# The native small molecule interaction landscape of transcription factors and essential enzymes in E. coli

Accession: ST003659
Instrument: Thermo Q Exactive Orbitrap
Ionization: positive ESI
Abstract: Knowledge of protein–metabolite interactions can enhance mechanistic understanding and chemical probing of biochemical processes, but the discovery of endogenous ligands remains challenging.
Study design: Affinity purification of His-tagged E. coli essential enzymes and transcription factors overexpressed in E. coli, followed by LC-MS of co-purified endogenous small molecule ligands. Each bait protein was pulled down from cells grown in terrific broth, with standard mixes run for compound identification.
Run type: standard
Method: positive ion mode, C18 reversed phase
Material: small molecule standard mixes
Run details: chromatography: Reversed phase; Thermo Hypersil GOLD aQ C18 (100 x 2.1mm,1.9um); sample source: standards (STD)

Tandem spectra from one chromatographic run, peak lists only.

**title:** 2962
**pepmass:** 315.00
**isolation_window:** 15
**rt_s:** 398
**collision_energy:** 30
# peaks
55.055|18
57.034|13
57.071|68
59.032|15
61.011|20
67.055|17
69.071|27
71.086|36
73.047|14
75.027|31
77.042|80
79.022|25
81.070|22
83.086|25
85.102|23
91.058|78
93.037|95
95.016|10
95.086|25
97.102|19
105.073|24
109.101|17
111.117|10
119.089|7
121.101|7
123.117|9
209.117|27
237.112|23
255.122|8
285.279|11
309.203|12
309.326|8
310.309|21
313.273|100
314.277|22
314.339|9

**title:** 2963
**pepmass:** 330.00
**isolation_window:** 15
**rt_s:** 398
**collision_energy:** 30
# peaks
57.071|2
59.032|1
61.011|1
62.990|2
67.055|1
69.071|2
71.086|1
75.027|45
76.026|2
76.030|1
77.023|2
77.042|2
81.001|2
81.070|2
83.086|2
91.058|1
93.037|100
94.036|5
95.016|1
95.034|4
95.086|3
97.102|1
98.984|1
107.052|3
109.101|2
111.047|2
115.058|2
129.073|1
297.260|2
313.272|1
315.270|2
325.292|54
326.295|15
327.294|3

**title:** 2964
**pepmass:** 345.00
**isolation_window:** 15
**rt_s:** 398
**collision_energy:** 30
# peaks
55.055|7
57.034|14
57.071|39
58.074|2
59.032|12
61.011|12
67.055|9
69.071|10
71.086|28
73.048|9
75.027|21
77.006|3
77.042|25
79.022|6
81.070|10
83.086|11
85.102|18
89.060|2
91.058|29
93.037|38
95.086|14
97.102|11
105.073|11
109.101|7
111.117|5
119.089|4
123.117|2
145.104|3
161.135|2
323.276|2
329.323|45
330.325|13
331.324|3
341.305|100
342.308|25
343.339|5

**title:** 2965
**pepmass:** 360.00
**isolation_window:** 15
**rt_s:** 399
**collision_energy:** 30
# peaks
55.055|15
57.034|6
57.071|97
58.074|4
67.055|21
69.071|17
71.086|84
72.090|3
75.027|13
75.045|7
81.070|37
83.086|23
85.102|45
93.037|25
95.086|62
96.089|3
97.102|25
99.117|4
107.053|8
109.032|3
109.101|34
111.117|8
123.117|13
124.120|3
137.133|5
249.258|4
267.268|34
268.272|11
285.279|7
323.276|7
341.305|100
342.308|28
345.318|4
353.266|23
354.268|4
358.368|7

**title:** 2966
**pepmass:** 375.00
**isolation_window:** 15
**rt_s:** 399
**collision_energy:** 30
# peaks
54.892|37
65.623|46
73.048|56
91.057|84
93.037|100
112.982|44
115.027|42
319.581|53
332.797|47
335.814|48

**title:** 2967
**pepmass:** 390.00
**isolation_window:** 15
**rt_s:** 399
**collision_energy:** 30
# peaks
55.055|5
57.071|25
67.055|7
69.071|12
71.086|24
75.027|5
80.948|3
81.070|10
83.086|8
85.102|4
89.060|4
93.037|12
95.016|3
95.086|14
97.102|8
107.052|12
107.086|3
109.032|4
109.101|9
111.117|4
112.113|11
113.133|3
121.101|3
123.117|5
149.023|100
150.027|10
167.034|18
167.055|13
169.034|8
195.122|6
197.201|8
267.269|3
279.159|3
377.354|3
383.298|20
385.336|7

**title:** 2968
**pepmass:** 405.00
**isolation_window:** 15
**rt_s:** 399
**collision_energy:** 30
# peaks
55.055|24
57.071|100
67.055|32
69.071|47
71.086|76
75.027|21
80.948|29
81.070|64
83.086|49
85.102|40
89.060|25
91.058|14
93.037|65
95.086|64
97.101|38
107.053|63
109.101|55
111.081|16
111.117|17
121.101|15
123.117|42
129.019|17
137.132|17
147.065|15
149.132|17
167.055|32
169.034|29
171.014|29
183.049|19
195.122|31
267.268|81
268.271|26
385.312|56
387.325|17
399.303|22
399.345|45

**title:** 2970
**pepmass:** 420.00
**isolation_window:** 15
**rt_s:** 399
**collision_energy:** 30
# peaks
55.055|10
57.071|45
69.071|14
71.086|60
75.027|11
80.948|20
81.070|19
83.086|13
85.102|37
89.060|14
90.977|11
93.037|42
95.086|24
97.102|9
107.052|14
109.101|20
119.086|60
120.089|8
121.101|9
123.117|8
127.148|7
133.086|10
149.023|58
151.024|8
161.029|8
167.055|8
171.015|24
185.030|17
237.079|36
239.148|8
301.141|8
379.283|10
413.267|100
413.339|10
414.269|41
417.326|7

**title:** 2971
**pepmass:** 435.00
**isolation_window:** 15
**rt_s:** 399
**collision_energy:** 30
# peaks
55.055|18
57.071|31
69.071|37
71.086|29
80.948|100
81.070|34
82.946|39
83.086|23
89.060|71
90.977|54
93.037|46
95.086|38
97.101|24
98.985|15
107.053|16
107.086|14
109.101|35
119.086|14
123.080|17
123.117|19
133.086|37
156.998|14
158.964|18
164.984|24
169.035|27
171.014|36
185.030|33
199.045|15
226.951|44
239.149|63
313.275|17
410.382|25
421.352|17
423.294|18
429.264|15
429.321|18

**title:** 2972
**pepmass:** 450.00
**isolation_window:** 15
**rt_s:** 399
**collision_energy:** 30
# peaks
55.055|27
57.071|76
59.061|17
67.055|28
69.071|34
71.086|39
75.027|20
80.948|21
81.070|39
83.086|33
85.102|24
89.060|51
93.037|81
95.086|51
97.102|19
109.102|38
133.086|32
149.023|26
164.984|29
171.014|25
182.951|100
184.947|40
185.029|32
187.075|23
239.149|45
271.059|89
272.064|26
341.236|21
341.305|34
428.134|47
437.311|23
443.330|40
445.159|27
447.092|19
449.210|50
450.300|16

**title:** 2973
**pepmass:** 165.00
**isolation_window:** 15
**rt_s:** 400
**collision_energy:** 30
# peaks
51.941|13
56.943|8
67.055|9
69.071|8
72.045|14
72.938|14
79.055|9
81.070|19
83.086|11
89.071|23
90.948|21
93.037|9
93.070|10
95.050|15
95.086|12
104.964|25
107.086|14
109.065|30
109.101|9
119.951|11
121.101|8
122.974|23
123.081|20
132.959|34
135.044|9
137.060|9
149.023|100
150.027|9
150.969|13
153.091|11
157.018|9
158.154|16
161.060|9
161.096|10
163.039|53
163.112|33

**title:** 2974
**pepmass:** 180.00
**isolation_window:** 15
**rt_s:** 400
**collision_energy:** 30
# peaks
51.941|30
61.011|15
67.936|18
69.071|18
73.029|26
81.070|29
88.022|21
93.070|22
95.086|34
102.948|19
105.034|27
105.070|16
107.086|18
109.065|16
109.102|21
116.966|18
119.085|15
119.951|25
121.101|29
123.081|37
130.982|18
132.102|24
132.959|41
137.096|25
149.023|100
150.951|27
152.967|16
159.013|57
163.039|39
163.977|27
173.078|25
177.956|23
178.108|21
179.034|51
179.107|19
180.101|18
